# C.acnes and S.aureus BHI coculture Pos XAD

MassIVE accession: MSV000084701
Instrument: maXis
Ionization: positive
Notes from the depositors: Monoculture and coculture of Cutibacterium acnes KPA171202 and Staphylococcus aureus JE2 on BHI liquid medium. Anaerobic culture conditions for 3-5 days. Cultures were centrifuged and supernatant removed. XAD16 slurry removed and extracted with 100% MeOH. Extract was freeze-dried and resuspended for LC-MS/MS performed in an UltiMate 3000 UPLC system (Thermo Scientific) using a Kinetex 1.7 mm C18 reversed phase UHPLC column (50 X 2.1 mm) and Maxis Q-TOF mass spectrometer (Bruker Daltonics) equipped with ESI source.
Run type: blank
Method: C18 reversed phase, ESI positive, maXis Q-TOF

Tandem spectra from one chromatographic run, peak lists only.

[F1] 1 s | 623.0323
strong (>30%): 477.989 540.006 558.017 623.033
medium (5-30%): 289.943 311.950 331.952 351.959 393.971 413.977 415.974 455.987 475.993 541.009

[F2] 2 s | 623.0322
strong (>30%): 477.989 540.005 623.031
medium (5-30%): 289.942 331.953 351.959 353.957 393.970 413.978 415.974 455.986 475.995 541.012 558.018

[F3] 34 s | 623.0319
strong (>30%): 477.988 540.006 558.016 623.031
medium (5-30%): 289.944 331.954 351.961 393.969 413.976 415.973 455.988 457.981 475.993 541.010

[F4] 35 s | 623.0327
strong (>30%): 477.989 540.005 558.017 623.031
medium (5-30%): 289.944 331.953 351.960 393.970 413.974 415.971 455.986 457.981 475.994 541.008

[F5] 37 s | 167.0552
strong (>30%): 104.053 105.952 116.963 119.054 119.081 120.044 123.079 136.100 151.023 152.025 158.977 159.012

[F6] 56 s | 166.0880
strong (>30%): 103.053 133.015 151.021
medium (5-30%): 120.974

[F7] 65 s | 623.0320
strong (>30%): 477.989 540.006 558.017 623.033
medium (5-30%): 290.926 331.951 351.960 393.970 413.977 415.972 455.988 457.982 475.995 541.010

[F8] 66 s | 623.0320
strong (>30%): 477.989 540.005 558.015 623.031
medium (5-30%): 289.942 331.952 351.961 393.970 413.978 415.972 455.987 457.984 475.993 541.007

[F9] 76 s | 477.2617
strong (>30%): 294.170 432.206 477.264
medium (5-30%): 191.111 209.117 219.097 266.172 276.156 312.183 386.195 414.192 418.184 433.207 434.204

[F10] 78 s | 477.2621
strong (>30%): 432.205 477.260
medium (5-30%): 163.114 267.170 276.160 294.171 295.171 414.196 418.188 433.206
weak (<5%): 191.105 248.158 266.181 312.178

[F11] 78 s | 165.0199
strong (>30%): 120.083 133.012 151.022 161.007
medium (5-30%): 118.927 149.041

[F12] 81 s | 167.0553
strong (>30%): 97.077 120.077 123.009 130.921 133.011 151.028 157.001

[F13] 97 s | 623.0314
strong (>30%): 477.988 540.006 623.032
medium (5-30%): 289.943 331.952 351.958 393.970 413.975 415.972 455.987 457.985 475.993 541.008 558.017

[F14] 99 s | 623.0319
strong (>30%): 477.989 540.006 558.016 623.032
medium (5-30%): 289.942 331.953 351.961 393.970 413.977 415.973 455.985 457.985 475.996 541.008

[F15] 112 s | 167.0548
strong (>30%): 103.057 120.080 124.089 134.014 134.084 140.988 148.039 151.050 165.023

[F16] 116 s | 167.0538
strong (>30%): 110.058 120.077 121.965 133.019 147.095 151.029 152.025 165.020

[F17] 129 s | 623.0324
strong (>30%): 477.989 540.006 558.016 623.032
medium (5-30%): 289.943 331.953 351.960 393.970 413.977 415.972 455.986 457.982 475.994 541.006

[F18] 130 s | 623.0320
strong (>30%): 477.989 540.005 558.015 623.032
medium (5-30%): 289.941 331.954 351.960 393.972 413.976 415.973 455.987 457.983 475.994 541.011

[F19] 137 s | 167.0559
strong (>30%): 138.051 151.022
medium (5-30%): 124.086 126.054 133.009 135.078 156.992

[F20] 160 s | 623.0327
strong (>30%): 477.990 540.006 623.033
medium (5-30%): 289.944 331.952 351.958 353.955 393.971 413.976 415.973 455.990 475.993 541.009 558.016

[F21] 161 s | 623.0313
strong (>30%): 477.990 540.006 558.017 623.032
medium (5-30%): 289.948 331.954 351.959 393.970 413.976 415.974 455.986 457.986 475.993 541.007

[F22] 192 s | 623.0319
strong (>30%): 477.989 540.006 558.015 623.032
medium (5-30%): 289.942 331.953 351.960 393.970 413.977 415.972 455.986 457.982 475.994 541.009

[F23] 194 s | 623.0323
strong (>30%): 477.989 540.005 558.016 623.032
medium (5-30%): 287.947 289.944 331.951 351.957 393.969 413.977 415.975 455.987 475.993 541.007

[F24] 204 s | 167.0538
strong (>30%): 138.051 151.025 167.056
medium (5-30%): 103.056 116.968 120.041 132.992 150.975 151.058 152.020 157.079 165.021

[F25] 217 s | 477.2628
strong (>30%): 294.168 432.204 477.264
medium (5-30%): 110.066 152.104 191.105 276.160 339.224 386.201 414.203 431.191 433.203 434.203 460.271

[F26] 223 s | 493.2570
strong (>30%): 432.204
medium (5-30%): 110.072 183.146 209.101 230.129 238.131 253.958 256.132 294.174 312.182 433.207 434.195 491.327 493.255

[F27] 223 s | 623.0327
strong (>30%): 477.989 540.006 558.018 623.032
medium (5-30%): 289.939 331.954 351.959 393.971 413.976 415.975 455.990 457.982 475.993 541.012

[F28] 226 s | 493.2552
strong (>30%): 432.204 433.205
medium (5-30%): 126.054 136.060 136.076 191.107 209.114 294.149 294.173 414.191 414.243 430.184 434.204 493.253

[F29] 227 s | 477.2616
strong (>30%): 294.170 432.204 433.206 477.262
medium (5-30%): 153.111 190.121 276.160 295.170 339.227 386.200 414.195 434.201
weak (<5%): 155.081 237.113

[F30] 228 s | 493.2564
strong (>30%): 432.207
medium (5-30%): 136.083 155.082 183.113 199.105 219.100 278.157 294.170 295.166 414.209 432.162 433.209 434.212
weak (<5%): 493.258

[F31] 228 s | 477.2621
strong (>30%): 294.173 432.204 477.261
medium (5-30%): 136.073 191.105 276.156 295.169 339.228 386.200 414.195 433.205 434.207
weak (<5%): 248.162

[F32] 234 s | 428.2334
strong (>30%): 155.081 186.123 284.124 369.215 397.208
medium (5-30%): 102.050 129.066 141.103 169.097 201.121 214.118 215.136 256.130 285.127

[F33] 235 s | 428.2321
strong (>30%): 155.079 186.123 284.123 397.206
medium (5-30%): 102.055 129.063 129.100 141.100 197.124 214.114 256.126 285.125 300.155 369.214

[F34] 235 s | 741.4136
strong (>30%): 284.124 369.211 383.191 397.210 468.283 496.278 595.345 741.411
medium (5-30%): 187.071 300.150 398.209 497.278 567.353 724.388

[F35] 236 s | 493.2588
strong (>30%): 432.206
medium (5-30%): 110.069 136.075 191.100 229.151 276.155 294.168 295.167 414.190 433.207 434.206 493.255
weak (<5%): 120.076

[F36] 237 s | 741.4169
strong (>30%): 284.125 383.193 397.207 496.273 741.417
medium (5-30%): 197.127 256.132 355.198 369.210 468.282 497.276 595.345 625.315 724.383

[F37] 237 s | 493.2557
strong (>30%): 432.205
medium (5-30%): 229.152 294.170 296.173 386.200 414.196 433.211 434.205 493.260
weak (<5%): 219.100 248.165 276.159 312.183

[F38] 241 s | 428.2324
strong (>30%): 186.122 284.123
medium (5-30%): 102.053 127.086 129.064 141.100 155.080 169.097 214.120 215.139 256.128 285.125 369.212 397.209

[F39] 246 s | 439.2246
strong (>30%): 141.101 186.123 284.123
medium (5-30%): 110.070 127.082 169.094 183.147 187.120 208.104 211.142 214.118 244.129 381.209 397.205

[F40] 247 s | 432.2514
strong (>30%): 137.069 182.127 221.163 432.252
medium (5-30%): 125.068 127.087 138.074 155.078 183.139 249.159 284.123 294.219 387.195 388.176

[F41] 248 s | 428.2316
strong (>30%): 155.081 186.123 284.123
medium (5-30%): 102.054 127.085 129.064 141.101 169.095 187.125 214.117 256.130 285.126 369.213 397.207

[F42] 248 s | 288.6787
strong (>30%): 110.069 223.154 251.149
medium (5-30%): 111.075 116.070 178.134 206.130 224.158 252.154

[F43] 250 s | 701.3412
strong (>30%): 331.161 428.214
medium (5-30%): 120.080 195.114 212.139 226.118 285.099 296.162 323.167 332.163 395.226 413.157 429.219 542.264

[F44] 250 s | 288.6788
strong (>30%): 110.070 116.069 223.155 251.149
medium (5-30%): 117.074 178.133 183.149 206.129 224.157 252.154
weak (<5%): 111.073 138.066

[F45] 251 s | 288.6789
strong (>30%): 110.070 116.069 178.132 223.154 251.149
medium (5-30%): 111.074 138.064 179.135 183.149 206.127 224.158 252.153

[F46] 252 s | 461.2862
strong (>30%): 110.070 178.132 223.154 229.152 251.150
medium (5-30%): 120.082 157.099 183.146 205.102 206.131 224.156 244.126 252.157 330.189

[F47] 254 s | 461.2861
strong (>30%): 110.070 178.133 223.154 251.150
medium (5-30%): 111.074 183.148 206.127 211.142 224.157 229.154 252.155 330.194
weak (<5%): 157.096 234.125

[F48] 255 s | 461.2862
strong (>30%): 110.070 178.133 223.154 251.150
medium (5-30%): 138.067 183.148 206.127 224.156 229.157
weak (<5%): 252.153 330.192

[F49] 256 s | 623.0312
strong (>30%): 477.988 540.005 623.033
medium (5-30%): 244.128 331.953 393.973 413.977 415.972 455.987 457.982 475.994 541.010 558.014 620.298

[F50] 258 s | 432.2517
strong (>30%): 137.069 182.127 432.251
medium (5-30%): 125.070 138.073 183.132 221.163 249.159 266.222 294.216 387.194
weak (<5%): 109.038 388.194

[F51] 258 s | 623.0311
strong (>30%): 477.990 540.005 558.018 623.033
medium (5-30%): 331.954 351.956 393.969 395.965 413.974 415.973 455.986 475.994 541.012 620.303

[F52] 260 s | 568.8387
strong (>30%): 230.112
medium (5-30%): 129.101 133.060 186.121 213.086 226.117 231.113 284.122 339.202 397.206 468.245 469.244
weak (<5%): 566.334

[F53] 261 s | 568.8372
strong (>30%): 230.113
medium (5-30%): 213.085 226.117 231.115 339.202 468.245 469.247
weak (<5%): 186.121

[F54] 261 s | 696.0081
strong (>30%): 331.161 428.213
medium (5-30%): 120.079 195.113 212.139 217.081 226.120 229.155 278.149 285.102 296.164 323.170 395.228 429.217

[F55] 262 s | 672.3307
strong (>30%): 244.128 341.180
medium (5-30%): 120.080 147.074 230.115 245.131 278.147 285.101 296.156 342.182 395.224 488.247 542.259 573.312

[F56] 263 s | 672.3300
strong (>30%): 244.130 341.181
medium (5-30%): 120.080 147.077 183.149 229.157 245.128 278.148 342.184 367.236 376.192 395.229 488.255 542.270

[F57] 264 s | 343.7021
strong (>30%): 169.107 197.101 214.129 229.152
medium (5-30%): 127.086 140.079 155.081 157.108 183.143 185.164 186.134 215.132 230.160 311.179

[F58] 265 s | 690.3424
strong (>30%): 229.153 428.214 687.405 688.401
medium (5-30%): 120.078 212.104 217.079 226.120 269.108 323.167 331.162 429.217 440.251 686.398

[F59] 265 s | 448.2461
strong (>30%): 137.069 249.159 387.193
medium (5-30%): 125.070 138.073 221.164 250.164 388.190 448.246
weak (<5%): 183.150 222.147 327.134 389.183 430.246

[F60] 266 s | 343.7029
strong (>30%): 169.108 197.102 214.129 229.152
medium (5-30%): 112.087 127.086 154.097 155.080 157.106 183.148 186.133 217.135 230.157 311.182

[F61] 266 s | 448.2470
strong (>30%): 137.069 387.193
medium (5-30%): 125.070 138.074 221.163 249.160 250.159 388.188 448.245

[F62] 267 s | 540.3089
strong (>30%): 200.137 215.138
medium (5-30%): 155.078 186.125 201.141 216.143 228.135 230.109 244.130 308.195 316.187 391.232 409.243 537.300

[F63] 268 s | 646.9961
strong (>30%): 120.080 195.111 323.170 331.161 428.213
medium (5-30%): 186.122 211.143 212.139 226.117 266.122 278.148 363.180 429.213 628.289

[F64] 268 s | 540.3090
strong (>30%): 200.138 215.138
medium (5-30%): 183.113 183.146 186.122 195.111 216.143 228.133 244.128 308.196 336.159 409.243 426.273 537.297

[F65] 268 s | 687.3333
strong (>30%): 229.154 428.213
medium (5-30%): 195.114 212.101 212.137 217.082 226.119 230.156 244.130 323.173 331.167 363.175 440.251 534.220

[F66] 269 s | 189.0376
strong (>30%): 169.034
medium (5-30%): 133.013 151.024 167.052 170.035
weak (<5%): 162.056

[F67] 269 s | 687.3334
strong (>30%): 229.154 428.212
medium (5-30%): 120.079 186.124 205.116 212.101 217.081 230.157 243.133 323.173 331.158 356.219 440.249 534.215

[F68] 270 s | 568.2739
strong (>30%): 141.101 186.123 214.116 284.122 397.209
medium (5-30%): 155.082 169.096 200.140 229.118 266.149 369.211 398.215 506.220 566.341

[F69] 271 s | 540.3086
strong (>30%): 200.138 215.139
medium (5-30%): 155.116 183.112 186.124 201.142 211.143 216.140 228.134 308.198 316.187 391.231 409.245 537.302

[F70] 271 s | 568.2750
strong (>30%): 186.123 284.123 397.209
medium (5-30%): 169.094 187.127 200.138 201.124 214.118 230.112 285.129 369.212 496.274 505.257 506.224

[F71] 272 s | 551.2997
strong (>30%): 200.138 215.137 229.153 326.205
medium (5-30%): 155.119 183.108 183.149 201.142 228.134 230.117 327.217 437.734 505.253 506.223

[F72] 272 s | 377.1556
strong (>30%): 216.087
medium (5-30%): 120.079 217.089 229.152 345.130
weak (<5%): 204.087 377.155

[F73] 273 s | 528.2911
strong (>30%): 155.081 186.122 229.153 284.124 397.207
medium (5-30%): 127.085 141.100 187.128 199.069 214.121 286.173 302.147 369.215 496.273

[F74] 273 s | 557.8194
strong (>30%): 263.136 360.191
medium (5-30%): 136.073 183.147 200.138 217.128 230.117 235.146 244.159 245.130 284.124 337.224 361.195 365.214

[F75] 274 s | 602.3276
strong (>30%): 164.044 183.148 211.144
medium (5-30%): 116.067 165.047 277.130 326.207
weak (<5%): 229.153 249.136

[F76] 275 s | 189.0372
strong (>30%): 169.034
medium (5-30%): 151.024 162.051 165.020 167.054 170.035
weak (<5%): 133.012

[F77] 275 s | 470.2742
strong (>30%): 229.153
medium (5-30%): 120.077 127.081 128.072 155.079 183.146 217.130 226.117 230.154 244.129 284.119 342.201 410.249 467.271

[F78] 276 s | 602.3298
strong (>30%): 164.045 183.148 211.143
medium (5-30%): 116.069 165.049 184.152 229.155 277.130 326.204
weak (<5%): 278.128

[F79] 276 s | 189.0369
strong (>30%): 169.033
medium (5-30%): 133.013 151.023 167.055 170.033

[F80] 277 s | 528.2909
strong (>30%): 186.123 229.153 284.124 397.207
medium (5-30%): 127.084 141.099 155.080 169.095 173.127 214.119 285.126 369.213 398.209 496.272

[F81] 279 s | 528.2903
strong (>30%): 155.081 186.123 214.118 229.154 284.123 397.209
medium (5-30%): 120.078 127.083 169.095 187.125 201.123 230.155 285.123 369.214

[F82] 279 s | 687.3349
strong (>30%): 229.153
medium (5-30%): 211.144 212.102 217.081 223.153 230.155 251.150 288.118 439.290 440.251 461.288 534.211
weak (<5%): 183.147 441.252

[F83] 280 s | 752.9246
strong (>30%): 215.138 653.363
medium (5-30%): 216.140 226.117 316.188 340.160 425.251 453.244 489.233 635.351 636.343 638.352 654.365 751.369

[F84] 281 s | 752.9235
strong (>30%): 215.138 653.363
medium (5-30%): 216.141 226.117 316.186 340.160 453.246 489.236 635.350 636.341 638.350 639.354 654.365 751.367

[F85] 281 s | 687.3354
strong (>30%): 229.154
medium (5-30%): 167.080 212.103 217.081 230.155 288.118 343.202 440.252 534.223
weak (<5%): 183.150 441.259 647.302

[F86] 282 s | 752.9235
strong (>30%): 215.138 453.245 653.361
medium (5-30%): 216.141 226.118 316.187 340.160 425.249 540.275 625.368 635.351 636.344 638.353 654.364

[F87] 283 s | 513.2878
strong (>30%): 245.114
medium (5-30%): 171.149 173.126 195.113 199.144 217.132 246.114 284.124 342.179 358.212 427.268 455.263 456.271 472.290

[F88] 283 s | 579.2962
strong (>30%): 229.153
medium (5-30%): 141.101 167.082 169.095 183.148 186.123 212.104 214.118 230.115 230.158 235.108 284.123 309.148 534.221

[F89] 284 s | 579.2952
strong (>30%): 229.154
medium (5-30%): 167.082 169.096 183.149 186.122 212.101 214.117 230.156 235.105 256.128 284.124 309.145 419.189 534.218

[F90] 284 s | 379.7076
strong (>30%): 143.117 183.112 199.106 217.132 227.101 229.119 245.127
medium (5-30%): 118.084 120.078 169.099 171.115 197.125 218.134 344.182

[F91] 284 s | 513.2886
strong (>30%): 245.112
medium (5-30%): 120.079 171.148 195.114 199.142 209.089 217.134 246.118 284.120 342.179 358.208 427.271 455.268 472.292
